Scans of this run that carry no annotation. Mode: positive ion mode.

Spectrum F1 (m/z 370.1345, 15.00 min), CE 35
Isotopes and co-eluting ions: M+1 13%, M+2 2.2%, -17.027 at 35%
strong (>30%): 352.801
medium (5-30%): 335.071 334.342 329.159
weak (<5%): 325.099 163.203 316.986 231.056

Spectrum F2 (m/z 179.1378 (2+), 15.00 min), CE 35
strong (>30%): 286.214 170.672 72.107 155.156 137.993
medium (5-30%): 161.027 287.287 107.159 151.109 270.228 137.152 269.251 133.269 155.827

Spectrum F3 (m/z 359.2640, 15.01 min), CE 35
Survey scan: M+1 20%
strong (>30%): 300.276 230.092
medium (5-30%): 272.225 341.035
weak (<5%): 317.992

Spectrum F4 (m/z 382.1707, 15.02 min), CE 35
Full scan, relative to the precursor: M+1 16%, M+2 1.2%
strong (>30%): 220.180

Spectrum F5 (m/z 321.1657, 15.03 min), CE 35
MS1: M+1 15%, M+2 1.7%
strong (>30%): 276.104

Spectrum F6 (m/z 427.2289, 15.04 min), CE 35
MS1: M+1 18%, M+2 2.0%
strong (>30%): 381.922
medium (5-30%): 220.191

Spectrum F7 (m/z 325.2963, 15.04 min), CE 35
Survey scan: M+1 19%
strong (>30%): 266.220 210.177
medium (5-30%): 307.128
weak (<5%): 163.177

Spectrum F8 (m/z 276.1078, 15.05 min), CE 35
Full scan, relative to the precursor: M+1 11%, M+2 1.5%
strong (>30%): 186.088 168.053
medium (5-30%): 138.182
weak (<5%): 126.160 144.077

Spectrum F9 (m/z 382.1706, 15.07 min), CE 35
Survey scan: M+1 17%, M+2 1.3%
strong (>30%): 220.242

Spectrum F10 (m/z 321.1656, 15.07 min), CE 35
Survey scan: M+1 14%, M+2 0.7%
strong (>30%): 276.227

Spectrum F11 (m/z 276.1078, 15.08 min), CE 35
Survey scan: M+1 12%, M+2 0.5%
strong (>30%): 186.051 168.039
medium (5-30%): 138.131
weak (<5%): 126.129 144.128

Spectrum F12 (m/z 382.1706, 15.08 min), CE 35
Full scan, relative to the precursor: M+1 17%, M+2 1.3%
strong (>30%): 221.143 220.162

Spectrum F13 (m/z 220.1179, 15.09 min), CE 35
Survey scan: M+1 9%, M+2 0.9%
strong (>30%): 202.119 90.075
medium (5-30%): 184.101 116.122

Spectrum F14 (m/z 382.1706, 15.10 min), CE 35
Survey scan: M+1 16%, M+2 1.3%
strong (>30%): 220.129

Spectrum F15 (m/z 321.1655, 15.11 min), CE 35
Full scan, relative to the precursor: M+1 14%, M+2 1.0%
strong (>30%): 276.106

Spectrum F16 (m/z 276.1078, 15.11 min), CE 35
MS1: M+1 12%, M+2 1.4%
strong (>30%): 186.032 168.007
medium (5-30%): 138.090 126.052
weak (<5%): 144.131

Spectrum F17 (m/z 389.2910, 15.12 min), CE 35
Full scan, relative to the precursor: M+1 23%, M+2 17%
strong (>30%): 330.271 260.178
medium (5-30%): 302.270

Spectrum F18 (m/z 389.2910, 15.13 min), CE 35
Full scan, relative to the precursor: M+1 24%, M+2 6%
strong (>30%): 330.240 260.207
medium (5-30%): 331.228 302.285 261.221

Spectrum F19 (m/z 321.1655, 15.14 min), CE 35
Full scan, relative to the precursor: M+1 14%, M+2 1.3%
strong (>30%): 276.066

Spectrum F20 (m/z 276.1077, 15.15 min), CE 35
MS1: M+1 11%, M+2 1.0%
strong (>30%): 186.042 168.059
medium (5-30%): 138.121
weak (<5%): 126.147 144.102

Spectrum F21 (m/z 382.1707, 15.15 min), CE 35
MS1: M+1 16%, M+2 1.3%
strong (>30%): 220.133

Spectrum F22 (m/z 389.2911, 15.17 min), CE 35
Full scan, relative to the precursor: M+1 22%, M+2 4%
strong (>30%): 330.274 260.248
medium (5-30%): 302.329

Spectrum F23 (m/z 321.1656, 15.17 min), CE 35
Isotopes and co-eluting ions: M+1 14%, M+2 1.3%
strong (>30%): 276.112

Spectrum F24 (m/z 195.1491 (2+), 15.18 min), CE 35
strong (>30%): 302.220 107.057 138.107 224.243 330.279
medium (5-30%): 303.202 126.214 331.303 58.095 60.122 232.209 59.083 225.322 318.351

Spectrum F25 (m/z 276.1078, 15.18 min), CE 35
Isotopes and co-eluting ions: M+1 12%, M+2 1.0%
strong (>30%): 186.098 168.024
medium (5-30%): 138.145
weak (<5%): 126.084 144.143

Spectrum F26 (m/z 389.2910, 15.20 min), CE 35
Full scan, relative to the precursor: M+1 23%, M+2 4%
strong (>30%): 330.292 260.195
medium (5-30%): 302.290

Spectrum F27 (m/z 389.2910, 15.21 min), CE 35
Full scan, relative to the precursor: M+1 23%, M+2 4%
strong (>30%): 330.230 260.197 331.270
medium (5-30%): 261.264 302.279 303.312

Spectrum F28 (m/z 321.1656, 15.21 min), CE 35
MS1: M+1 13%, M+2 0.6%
strong (>30%): 276.061

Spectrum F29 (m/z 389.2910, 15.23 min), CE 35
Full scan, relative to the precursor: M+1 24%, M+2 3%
strong (>30%): 330.247 260.207
medium (5-30%): 302.293

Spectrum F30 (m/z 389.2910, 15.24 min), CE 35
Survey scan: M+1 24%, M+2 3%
strong (>30%): 330.286 260.248 331.307
medium (5-30%): 261.217 302.320

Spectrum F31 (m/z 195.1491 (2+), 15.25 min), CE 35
strong (>30%): 302.230 107.049 330.317 224.226 138.039
medium (5-30%): 126.132 303.242 331.244 59.072 58.121 60.076 232.206 225.330 316.314

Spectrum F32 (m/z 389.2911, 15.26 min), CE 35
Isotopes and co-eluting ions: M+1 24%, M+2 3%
strong (>30%): 330.286 260.170
medium (5-30%): 331.247 302.290 261.181
weak (<5%): 303.355

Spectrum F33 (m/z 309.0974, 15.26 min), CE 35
strong (>30%): 182.093
medium (5-30%): 165.140 136.066 294.212
weak (<5%): 293.231

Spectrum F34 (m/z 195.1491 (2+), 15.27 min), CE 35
strong (>30%): 302.194 107.158 224.227 330.311 138.153
medium (5-30%): 126.152 303.352 58.009 331.326 59.068 232.118 60.044 225.242 318.515

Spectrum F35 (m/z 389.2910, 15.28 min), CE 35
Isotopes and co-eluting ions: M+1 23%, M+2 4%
strong (>30%): 330.253 260.216
medium (5-30%): 331.255 302.306 261.204
weak (<5%): 303.360

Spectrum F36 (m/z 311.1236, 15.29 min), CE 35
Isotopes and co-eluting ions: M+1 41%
strong (>30%): 182.101
medium (5-30%): 165.072 136.127 294.196

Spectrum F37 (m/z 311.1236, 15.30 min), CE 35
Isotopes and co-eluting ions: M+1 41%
strong (>30%): 183.093 276.909 182.170
medium (5-30%): 166.095 165.095 231.060 295.260 248.937 136.131
weak (<5%): 294.077 259.150

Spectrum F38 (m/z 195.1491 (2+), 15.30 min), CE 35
strong (>30%): 302.205 138.060 107.031 330.277 224.172
medium (5-30%): 126.056 303.255 60.034 59.055 331.303 58.063 232.281 316.221 225.275

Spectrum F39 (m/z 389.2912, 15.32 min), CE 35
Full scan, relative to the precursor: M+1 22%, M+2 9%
strong (>30%): 330.241 260.179
medium (5-30%): 302.321

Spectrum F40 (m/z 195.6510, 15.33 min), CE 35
strong (>30%): 138.072 107.028
medium (5-30%): 126.119 139.035 58.084 59.083 133.083 89.027
weak (<5%): 177.086 110.071 108.073

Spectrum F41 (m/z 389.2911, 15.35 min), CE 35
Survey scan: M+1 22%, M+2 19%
strong (>30%): 330.267 260.243
medium (5-30%): 302.288

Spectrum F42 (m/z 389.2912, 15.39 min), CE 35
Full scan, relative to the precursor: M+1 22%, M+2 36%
strong (>30%): 330.234 260.197
medium (5-30%): 302.306

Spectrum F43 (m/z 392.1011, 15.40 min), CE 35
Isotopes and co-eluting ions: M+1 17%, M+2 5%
strong (>30%): 144.096
medium (5-30%): 149.043
weak (<5%): 126.165 279.081

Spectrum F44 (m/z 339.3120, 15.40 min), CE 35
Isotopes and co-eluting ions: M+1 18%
strong (>30%): 280.277 210.199
medium (5-30%): 252.278

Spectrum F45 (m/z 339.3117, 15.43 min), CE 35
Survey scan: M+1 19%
strong (>30%): 280.270 210.207
medium (5-30%): 252.307

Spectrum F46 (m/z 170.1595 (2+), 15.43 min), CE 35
strong (>30%): 252.267 280.304
medium (5-30%): 59.082 58.100 60.075 140.718 253.257 238.215 266.288 281.357
weak (<5%): 210.211 182.108 282.385 112.789

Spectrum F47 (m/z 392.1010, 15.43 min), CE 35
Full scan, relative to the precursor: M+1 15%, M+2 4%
strong (>30%): 144.041
weak (<5%): 149.147 126.008

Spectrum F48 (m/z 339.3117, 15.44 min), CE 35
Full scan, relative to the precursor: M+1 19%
strong (>30%): 281.249 211.215 210.240 280.256
medium (5-30%): 253.270
weak (<5%): 252.278

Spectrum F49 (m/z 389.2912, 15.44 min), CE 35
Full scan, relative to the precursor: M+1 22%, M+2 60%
strong (>30%): 330.389 260.151
medium (5-30%): 302.289 329.742

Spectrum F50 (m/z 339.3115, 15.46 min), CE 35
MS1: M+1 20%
strong (>30%): 280.273 210.184
medium (5-30%): 281.242 252.305
weak (<5%): 211.208

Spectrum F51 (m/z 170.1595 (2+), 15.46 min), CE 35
strong (>30%): 252.225 280.278
medium (5-30%): 59.046 58.068 60.132 140.708 253.326 238.280 266.291 281.204
weak (<5%): 182.144 210.216 282.351 112.671

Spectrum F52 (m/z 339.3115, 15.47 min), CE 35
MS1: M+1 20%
strong (>30%): 281.281 280.271 210.245
medium (5-30%): 253.319

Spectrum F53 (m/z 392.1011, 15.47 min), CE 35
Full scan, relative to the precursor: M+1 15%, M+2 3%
strong (>30%): 144.115
medium (5-30%): 149.048 126.068
weak (<5%): 278.981 167.064

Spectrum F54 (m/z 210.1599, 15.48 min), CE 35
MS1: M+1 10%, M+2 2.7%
strong (>30%): 193.173 70.013 72.066 140.158 153.129 167.210
medium (5-30%): 96.129 192.175 151.179 112.112 98.113 150.145 126.106 123.969

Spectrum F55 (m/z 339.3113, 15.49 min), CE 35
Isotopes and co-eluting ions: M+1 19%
strong (>30%): 280.251 210.234
medium (5-30%): 281.284 252.320 211.296

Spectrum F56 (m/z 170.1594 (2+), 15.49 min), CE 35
strong (>30%): 252.268 280.336 59.057
medium (5-30%): 58.052 60.133 253.260 238.209 281.326 140.857 266.262 210.298 112.803
weak (<5%): 182.207 282.349

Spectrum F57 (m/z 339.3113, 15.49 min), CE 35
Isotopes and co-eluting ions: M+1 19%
strong (>30%): 281.255 280.365 210.215 211.195
medium (5-30%): 253.362
weak (<5%): 252.345

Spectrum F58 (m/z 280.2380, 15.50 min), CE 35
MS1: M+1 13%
strong (>30%): 182.140 210.229
medium (5-30%): 262.320 84.039 97.002 86.080 165.155 167.173 140.058
weak (<5%): 166.135 194.223 170.216 99.101

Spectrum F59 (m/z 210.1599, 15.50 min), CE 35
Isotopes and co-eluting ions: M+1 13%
strong (>30%): 193.171 70.005 72.092 140.148 167.168 153.126 141.149
medium (5-30%): 151.119 112.132 98.098 86.105 124.085 142.113 125.135

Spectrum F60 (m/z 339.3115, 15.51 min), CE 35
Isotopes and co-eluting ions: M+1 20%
strong (>30%): 280.270 210.220
medium (5-30%): 252.318

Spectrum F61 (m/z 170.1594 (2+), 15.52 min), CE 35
strong (>30%): 252.246
medium (5-30%): 59.028 280.282 58.078 60.044 253.253 140.697 281.264 238.258 266.247
weak (<5%): 210.253 282.311 182.087

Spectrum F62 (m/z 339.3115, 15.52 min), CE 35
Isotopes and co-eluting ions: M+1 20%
strong (>30%): 281.296 211.231
medium (5-30%): 210.238 253.313
weak (<5%): 252.283

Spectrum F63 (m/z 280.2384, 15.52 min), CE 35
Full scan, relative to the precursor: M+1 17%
strong (>30%): 182.143 210.213 84.062
medium (5-30%): 262.273 86.064 97.069 165.156 126.140 140.154 166.101
weak (<5%): 263.285 194.137

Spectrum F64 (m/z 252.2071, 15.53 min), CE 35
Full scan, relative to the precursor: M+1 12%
strong (>30%): 154.112
medium (5-30%): 86.094 167.150 138.073 140.157 234.286 99.108
weak (<5%): 181.188 98.101

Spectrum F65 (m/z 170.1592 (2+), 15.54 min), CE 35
strong (>30%): 252.251 59.053 280.282
medium (5-30%): 58.064 60.086 253.336 238.261 140.785 266.315 281.331 210.223 282.431
weak (<5%): 182.211 112.763

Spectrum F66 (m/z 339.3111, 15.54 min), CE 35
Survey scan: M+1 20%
strong (>30%): 280.259 210.217
medium (5-30%): 252.314

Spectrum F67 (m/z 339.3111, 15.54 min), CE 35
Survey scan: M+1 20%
strong (>30%): 281.275 211.194 280.330
medium (5-30%): 210.223
weak (<5%): 252.308

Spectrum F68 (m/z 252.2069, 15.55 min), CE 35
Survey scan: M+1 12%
strong (>30%): 154.177
medium (5-30%): 167.129 138.048 140.153 234.162 99.122 181.219 98.086
weak (<5%): 235.234

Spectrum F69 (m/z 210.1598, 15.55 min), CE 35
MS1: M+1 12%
strong (>30%): 70.014 140.143 167.160 113.095 141.152
medium (5-30%): 96.068 151.107 112.106 86.105 124.136 192.190 126.140 142.184 148.177

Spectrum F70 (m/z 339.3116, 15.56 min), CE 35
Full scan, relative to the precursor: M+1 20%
strong (>30%): 280.296 210.205
medium (5-30%): 281.317 252.263

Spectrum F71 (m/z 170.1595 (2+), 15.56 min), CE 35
strong (>30%): 252.243
medium (5-30%): 280.324 59.057 58.109 60.061 253.219 140.771 238.269 266.328 281.289
weak (<5%): 210.336 182.111 225.214

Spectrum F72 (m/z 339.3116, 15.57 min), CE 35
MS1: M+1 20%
strong (>30%): 281.312 211.261
medium (5-30%): 210.257

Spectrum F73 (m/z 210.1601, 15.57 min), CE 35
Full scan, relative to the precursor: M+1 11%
strong (>30%): 193.182 70.018 72.085 140.139 153.102 113.122 141.116
medium (5-30%): 96.060 151.108 98.116 192.134 124.109 154.189 150.160

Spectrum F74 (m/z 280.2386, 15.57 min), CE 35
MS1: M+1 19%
strong (>30%): 182.121 210.196 262.273
medium (5-30%): 84.092 97.075 165.174 126.126 167.179 209.201
weak (<5%): 166.178 263.229 170.195 99.094

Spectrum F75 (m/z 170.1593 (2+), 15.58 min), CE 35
strong (>30%): 252.282 59.070 280.269
medium (5-30%): 58.097 60.062 140.805 253.344 238.345 281.309 266.279
weak (<5%): 182.144 210.256 282.307 112.778

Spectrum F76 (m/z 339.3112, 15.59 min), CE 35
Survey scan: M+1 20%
strong (>30%): 280.236 210.230
medium (5-30%): 252.337

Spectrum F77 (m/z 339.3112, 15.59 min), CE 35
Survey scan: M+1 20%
strong (>30%): 281.268 211.250
medium (5-30%): 210.234 280.259 253.302

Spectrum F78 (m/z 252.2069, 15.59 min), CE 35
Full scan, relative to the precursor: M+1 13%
strong (>30%): 154.096
medium (5-30%): 167.152 138.168 140.176 234.250 99.088 98.033
weak (<5%): 181.222 235.262

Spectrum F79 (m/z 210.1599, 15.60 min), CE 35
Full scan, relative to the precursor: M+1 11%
strong (>30%): 193.142 70.013 72.065 140.139 167.183 153.093
medium (5-30%): 141.116 96.110 151.082 86.054 98.075 112.062 154.137 192.155

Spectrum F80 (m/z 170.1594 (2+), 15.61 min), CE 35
strong (>30%): 252.267 59.040 280.310
medium (5-30%): 58.104 60.046 140.708 253.265 238.272 266.218 281.222 210.270 282.292
weak (<5%): 182.181 112.764

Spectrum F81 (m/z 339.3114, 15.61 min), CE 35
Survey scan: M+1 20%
strong (>30%): 280.324 210.243
medium (5-30%): 252.311

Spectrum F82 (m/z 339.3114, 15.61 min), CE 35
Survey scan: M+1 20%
strong (>30%): 281.281 210.237 211.230
weak (<5%): 252.265

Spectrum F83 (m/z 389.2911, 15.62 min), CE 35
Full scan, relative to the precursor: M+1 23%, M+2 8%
strong (>30%): 330.293
weak (<5%): 302.304

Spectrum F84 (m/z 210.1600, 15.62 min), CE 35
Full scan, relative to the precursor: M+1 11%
strong (>30%): 193.215 70.067 72.042 140.160 167.149 153.062 141.169
medium (5-30%): 151.175 98.133 192.233 86.123 150.145 124.085 154.191

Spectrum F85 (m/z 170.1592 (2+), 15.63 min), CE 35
strong (>30%): 252.223 280.302
medium (5-30%): 59.043 58.034 253.285 60.056 140.657 238.265 266.335 281.251
weak (<5%): 282.392 112.718 210.156 267.331

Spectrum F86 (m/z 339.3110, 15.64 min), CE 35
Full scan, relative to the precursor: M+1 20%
strong (>30%): 280.253 210.195
medium (5-30%): 252.314

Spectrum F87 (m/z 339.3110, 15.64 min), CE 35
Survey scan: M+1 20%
strong (>30%): 281.264 211.196
medium (5-30%): 280.264 210.230
weak (<5%): 252.303

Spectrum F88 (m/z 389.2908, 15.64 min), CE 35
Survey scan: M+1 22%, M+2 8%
strong (>30%): 330.239
weak (<5%): 302.378

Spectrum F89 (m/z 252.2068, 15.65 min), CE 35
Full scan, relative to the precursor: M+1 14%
strong (>30%): 154.090
medium (5-30%): 86.105 167.151 138.104 234.250 99.084
weak (<5%): 98.070 235.216

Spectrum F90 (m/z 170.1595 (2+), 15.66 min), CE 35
strong (>30%): 252.280
medium (5-30%): 59.063 280.364 58.047 253.282 60.111 140.647 238.207 210.274 281.320 266.198
weak (<5%): 254.175

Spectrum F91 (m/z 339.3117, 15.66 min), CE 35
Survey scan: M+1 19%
strong (>30%): 280.208 210.195
medium (5-30%): 252.364

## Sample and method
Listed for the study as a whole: Physcomitrium patens, blank sample
Mass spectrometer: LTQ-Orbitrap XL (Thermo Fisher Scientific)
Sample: tissue: gametophore; treatment: 34S treatment; strain: Gransden; organism: Physcomitrium patens
Study: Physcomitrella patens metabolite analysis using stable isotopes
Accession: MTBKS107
